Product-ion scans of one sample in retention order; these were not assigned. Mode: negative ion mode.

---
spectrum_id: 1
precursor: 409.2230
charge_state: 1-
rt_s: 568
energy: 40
ms2:
  54.4693: 77
  66.8132: 87
  71.6198: 73
  75.3922: 74
  78.0899: 79
  79.4872: 73
  86.8196: 77
  100.9334: 78
  176.2415: 100
  180.4443: 82

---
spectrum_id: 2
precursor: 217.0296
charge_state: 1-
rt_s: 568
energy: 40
ms2:
  104.0819: 42
  108.8578: 44
  120.9548: 57
  137.0610: 100

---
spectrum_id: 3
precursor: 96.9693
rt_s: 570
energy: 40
ms2:
  78.9585: 100
  96.9691: 16

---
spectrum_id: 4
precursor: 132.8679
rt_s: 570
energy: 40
ms2:
  56.1067: 2
  68.4246: 2
  71.5736: 2
  90.2953: 2
  96.9694: 5
  132.8679: 100

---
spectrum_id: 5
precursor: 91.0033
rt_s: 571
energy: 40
ms2:
  51.1509: 65
  65.0141: 100
  67.6545: 79
  73.2743: 67

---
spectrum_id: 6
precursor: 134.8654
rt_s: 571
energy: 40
ms2:
  96.9695: 2
  113.9691: 2
  134.8656: 100

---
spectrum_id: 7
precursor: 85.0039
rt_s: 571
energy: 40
ms2:
  57.9355: 2
  57.9927: 4
  74.0262: 2
  85.0039: 100

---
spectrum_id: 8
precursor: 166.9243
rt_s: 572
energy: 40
ms2:
  69.8462: 5
  79.6083: 4
  101.6450: 5
  110.9343: 38
  138.5451: 5
  138.9297: 100
  166.9240: 7

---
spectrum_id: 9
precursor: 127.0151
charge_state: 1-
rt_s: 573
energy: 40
ms2:
  62.5798: 100
  66.7245: 91
  82.9894: 98

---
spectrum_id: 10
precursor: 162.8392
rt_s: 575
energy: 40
ms2:
  88.0104: 4
  110.8959: 4
  118.9930: 32
  131.0626: 4
  159.9252: 4
  162.8391: 100

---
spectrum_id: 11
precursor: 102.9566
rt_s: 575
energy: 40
ms2:
  59.0132: 100
  61.9876: 14
  74.9615: 23
  80.7165: 11
  87.1283: 9
  87.6778: 10
  91.6560: 9
  91.7506: 10

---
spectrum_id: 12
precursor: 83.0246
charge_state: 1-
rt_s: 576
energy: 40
ms2:
  82.9537: 28
  83.0247: 100

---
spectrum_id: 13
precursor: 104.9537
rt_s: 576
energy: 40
ms2:
  58.2845: 58
  70.0786: 47
  70.4866: 53
  72.6869: 50
  77.3428: 53
  92.0807: 100

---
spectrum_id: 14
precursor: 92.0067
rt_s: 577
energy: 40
ms2:
  65.0139: 100

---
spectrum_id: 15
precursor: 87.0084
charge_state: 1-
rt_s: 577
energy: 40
ms2:
  56.9392: 6
  57.1314: 5
  59.0130: 7
  68.3772: 5
  87.0083: 100

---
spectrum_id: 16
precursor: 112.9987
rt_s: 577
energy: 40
ms2:
  68.9952: 100

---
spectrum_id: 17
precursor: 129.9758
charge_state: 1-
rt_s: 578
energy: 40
ms2:
  61.9878: 100

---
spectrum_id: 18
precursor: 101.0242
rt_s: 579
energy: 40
ms2:
  55.0186: 81
  72.9960: 71
  73.0289: 100
  74.8931: 80
  92.0878: 81
  101.0243: 89

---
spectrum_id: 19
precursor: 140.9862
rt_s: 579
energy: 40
ms2:
  53.1767: 63
  63.2596: 58
  71.4042: 53
  82.3801: 61
  83.0247: 100
  97.0600: 87
  130.0798: 56

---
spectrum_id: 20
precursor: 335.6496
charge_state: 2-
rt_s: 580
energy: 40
ms2:
  59.4161: 82
  102.1483: 75
  162.7413: 83
  561.9827: 100

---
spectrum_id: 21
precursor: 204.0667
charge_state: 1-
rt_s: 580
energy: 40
ms2:
  53.8014: 15
  61.1947: 16
  82.9991: 16
  90.5088: 16
  95.4709: 16
  96.9600: 100
  172.4558: 16
  204.0671: 28

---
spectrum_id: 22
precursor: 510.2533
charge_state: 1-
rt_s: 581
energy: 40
ms2:
  79.9570: 22
  124.9741: 15
  132.0388: 15
  158.0253: 14
  257.7832: 18
  510.2575: 100

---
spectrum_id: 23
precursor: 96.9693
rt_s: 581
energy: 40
ms2:
  78.9585: 100
  96.9691: 16

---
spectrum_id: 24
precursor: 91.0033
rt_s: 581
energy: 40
ms2:
  61.0894: 49
  65.0139: 100
  70.8093: 72

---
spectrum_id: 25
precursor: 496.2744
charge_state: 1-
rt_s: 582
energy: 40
ms2:
  69.9825: 13
  72.1476: 12
  496.2744: 100

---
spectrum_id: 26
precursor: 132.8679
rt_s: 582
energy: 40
ms2:
  60.9540: 2
  91.9857: 2
  96.9694: 9
  132.8680: 100

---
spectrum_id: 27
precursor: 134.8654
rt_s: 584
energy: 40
ms2:
  65.0139: 3
  68.0139: 2
  73.0383: 2
  92.0254: 2
  107.0243: 2
  134.8657: 100

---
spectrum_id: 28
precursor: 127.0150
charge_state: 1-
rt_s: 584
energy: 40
ms2:
  82.9457: 100
  92.0873: 61

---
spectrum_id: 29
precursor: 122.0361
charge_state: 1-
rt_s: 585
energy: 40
ms2:
  61.9878: 100
  63.0416: 10
  68.9136: 11
  94.0294: 12
  94.8731: 11
  94.9803: 11
  96.0540: 10
  113.0836: 11

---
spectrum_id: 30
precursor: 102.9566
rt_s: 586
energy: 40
ms2:
  54.9917: 9
  59.0131: 100
  59.0394: 9
  74.9615: 48
  75.0083: 9
  102.9571: 12

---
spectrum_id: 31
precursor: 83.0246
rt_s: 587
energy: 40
ms2:
  68.0010: 1
  83.0247: 100

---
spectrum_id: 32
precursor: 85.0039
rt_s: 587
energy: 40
ms2:
  57.9927: 6
  85.0039: 100

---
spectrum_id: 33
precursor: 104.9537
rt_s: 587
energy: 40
ms2:
  50.6235: 80
  51.2878: 79
  59.0184: 77
  68.4941: 70
  76.9583: 100
  82.5350: 78
  102.6096: 84

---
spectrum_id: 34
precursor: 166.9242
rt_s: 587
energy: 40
ms2:
  62.3611: 7
  108.6225: 5
  110.9345: 25
  130.6823: 6
  131.6761: 6
  137.1368: 6
  138.9296: 100
  151.5423: 6

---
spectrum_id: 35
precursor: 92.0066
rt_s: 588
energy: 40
ms2:
  65.0139: 100

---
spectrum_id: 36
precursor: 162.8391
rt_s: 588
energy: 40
ms2:
  65.0139: 9
  66.9710: 5
  118.9928: 61
  121.0520: 37
  136.0521: 6
  151.9783: 5
  158.9591: 5
  162.8389: 100

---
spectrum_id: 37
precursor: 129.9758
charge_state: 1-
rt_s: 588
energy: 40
ms2:
  61.9878: 100

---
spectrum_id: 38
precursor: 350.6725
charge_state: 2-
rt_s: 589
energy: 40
ms2:
  60.3534: 51
  63.3417: 47
  75.4352: 61
  76.4619: 57
  79.9568: 75
  82.7992: 55
  85.0291: 67
  139.7322: 50
  147.8944: 55
  173.9266: 59
  319.3982: 54
  350.6718: 100
  429.3900: 61
  526.3208: 92

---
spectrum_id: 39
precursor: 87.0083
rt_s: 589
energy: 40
ms2:
  51.0107: 5
  54.7597: 5
  58.0675: 5
  62.3602: 5
  82.5025: 6
  87.0083: 100

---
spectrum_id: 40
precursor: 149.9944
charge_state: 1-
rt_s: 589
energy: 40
ms2:
  51.9478: 85
  53.0718: 81
  82.8838: 84
  82.9536: 100
  88.1245: 81
  93.9943: 79
  104.1433: 90
  106.0043: 85
  110.9402: 86
  134.8560: 80
  141.0121: 79
  143.0772: 88
  143.8684: 86
  144.0355: 82

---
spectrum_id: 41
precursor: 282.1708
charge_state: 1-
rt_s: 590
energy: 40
ms2:
  55.7979: 69
  59.6156: 80
  77.6730: 82
  141.5688: 80
  170.6231: 86
  282.1705: 100

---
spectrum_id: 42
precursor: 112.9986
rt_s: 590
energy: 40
ms2:
  68.9952: 100

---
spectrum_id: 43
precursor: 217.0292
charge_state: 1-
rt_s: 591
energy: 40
ms2:
  88.1092: 69
  131.8660: 70
  137.0609: 100
  146.9607: 86

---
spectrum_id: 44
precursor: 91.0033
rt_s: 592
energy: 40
ms2:
  56.3161: 100
  85.3689: 100

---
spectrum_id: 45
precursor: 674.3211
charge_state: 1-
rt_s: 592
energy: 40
ms2:
  71.8983: 10
  101.8572: 9
  106.9813: 10
  498.2956: 100

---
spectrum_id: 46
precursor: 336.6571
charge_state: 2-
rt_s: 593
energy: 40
ms2:
  56.5618: 17
  58.7503: 16
  64.1002: 15
  75.0083: 100
  79.9571: 37
  85.0291: 38
  106.9807: 22
  165.8331: 17
  208.8452: 16
  230.6131: 17
  336.6587: 37
  480.2776: 29
  498.2936: 86

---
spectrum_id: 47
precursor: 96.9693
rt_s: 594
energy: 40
ms2:
  78.9585: 100
  96.9694: 18

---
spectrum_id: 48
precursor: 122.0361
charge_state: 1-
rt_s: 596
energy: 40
ms2:
  61.9879: 100
  94.0293: 20
  95.0248: 22
  122.0355: 23

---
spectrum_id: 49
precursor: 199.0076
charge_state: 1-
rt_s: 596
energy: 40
ms2:
  61.9879: 10
  76.8870: 7
  92.0882: 14
  97.0596: 76
  98.9563: 8
  112.9855: 8
  114.9517: 13
  119.0503: 100
  141.0499: 91
  142.9465: 14
  150.0736: 7
  191.1124: 7
  199.0079: 12

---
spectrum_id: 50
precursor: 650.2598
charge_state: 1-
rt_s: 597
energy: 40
ms2:
  66.8905: 5
  106.9807: 5
  151.0605: 5
  514.2842: 100

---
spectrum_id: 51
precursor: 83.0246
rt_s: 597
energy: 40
ms2:
  68.0010: 1
  83.0247: 100

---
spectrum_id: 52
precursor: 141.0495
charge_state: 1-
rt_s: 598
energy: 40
ms2:
  97.0596: 100
  141.0497: 27

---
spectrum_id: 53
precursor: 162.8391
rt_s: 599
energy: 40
ms2:
  119.0503: 2
  162.8390: 100

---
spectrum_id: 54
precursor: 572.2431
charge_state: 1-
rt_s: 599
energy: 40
ms2:
  79.9571: 12
  106.9806: 9
  124.0078: 15
  514.2842: 100
  572.2386: 17

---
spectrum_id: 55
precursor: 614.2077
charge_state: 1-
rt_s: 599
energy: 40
ms2:
  82.9132: 5
  124.0077: 6
  149.9865: 8
  568.2072: 100

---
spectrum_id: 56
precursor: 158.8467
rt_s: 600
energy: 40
ms2:
  68.9950: 2
  102.9884: 10
  130.9837: 8
  152.0566: 1
  158.8469: 100

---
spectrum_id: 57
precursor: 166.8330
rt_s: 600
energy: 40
ms2:
  50.2801: 6
  50.3557: 7
  55.8528: 6
  63.4220: 6
  65.7229: 6
  67.2731: 7
  74.7555: 8
  76.8633: 7
  94.5138: 7
  102.7524: 7
  107.3507: 7
  138.9298: 9
  166.8332: 100

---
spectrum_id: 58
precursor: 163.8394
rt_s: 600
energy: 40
ms2:
  118.9924: 4
  119.0504: 100
  120.0538: 15
  163.8396: 5

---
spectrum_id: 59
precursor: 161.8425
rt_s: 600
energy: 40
ms2:
  71.0135: 53
  73.0289: 99
  85.0291: 63
  99.0720: 47
  101.0245: 44
  115.8620: 41
  115.8707: 38
  151.9999: 46
  161.8430: 100

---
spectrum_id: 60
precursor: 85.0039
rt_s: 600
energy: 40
ms2:
  57.9927: 6
  85.0039: 100

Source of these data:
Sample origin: Canis lupus familiaris
Acquired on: Thermo Q Exactive Orbitrap
Run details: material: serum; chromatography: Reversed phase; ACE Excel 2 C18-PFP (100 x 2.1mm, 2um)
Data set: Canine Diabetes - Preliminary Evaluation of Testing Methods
